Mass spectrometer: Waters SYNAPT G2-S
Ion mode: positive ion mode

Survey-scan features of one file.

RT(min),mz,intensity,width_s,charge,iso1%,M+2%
3.48,177.054,8.6e2,10,-,-,-
3.48,167.070,8.6e2,8,-,-,-
3.48,344.151,8.4e2,6,-,-,-
3.48,347.094,8.0e2,5,-,-,-
3.48,136.061,7.8e2,7,-,-,-
3.48,164.037,7.7e2,8,-,-,-
3.48,333.148,7.6e2,9,-,-,-
3.48,352.102,7.5e2,9,-,-,-
3.48,208.061,7.3e2,7,-,-,-
3.48,463.087,7.3e2,8,-,-,-
3.48,190.086,7.0e2,7,-,-,-
3.48,121.065,6.9e2,10,-,-,-
3.48,123.081,6.8e2,7,-,-,-
3.48,174.091,6.8e2,10,-,-,-
3.48,211.108,6.8e2,7,-,-,-
3.48,174.149,6.7e2,11,-,-,-
3.48,348.145,6.6e2,8,-,-,-
3.48,311.161,6.4e2,6,-,-,-
3.48,191.107,6.2e2,10,-,-,-
3.48,143.107,6.0e2,4,-,-,-
3.48,237.148,5.9e2,9,-,-,-
3.48,109.065,5.8e2,8,-,-,-
3.48,301.174,5.8e2,8,-,-,-
3.48,197.093,5.6e2,8,-,-,-
3.48,193.085,5.6e2,6,-,-,-
3.48,316.139,5.2e2,6,-,-,-
3.48,180.087,5.0e2,17,-,-,-
3.48,114.055,4.6e2,12,-,-,-
3.48,225.087,4.6e2,8,-,-,-
3.48,243.065,4.5e2,5,-,-,-
3.48,221.080,4.5e2,8,-,-,-
3.48,192.066,4.5e2,6,-,-,-
3.48,115.054,4.4e2,10,-,-,-
3.48,129.069,4.3e2,12,-,-,-
3.48,145.065,4.3e2,6,-,-,-
3.48,399.167,4.3e2,8,-,-,-
3.48,194.082,4.2e2,9,-,-,-
3.48,223.109,4.2e2,10,-,-,-
3.48,209.080,4.1e2,8,-,-,-
3.50,215.118,2.1e3,5,1,26,84
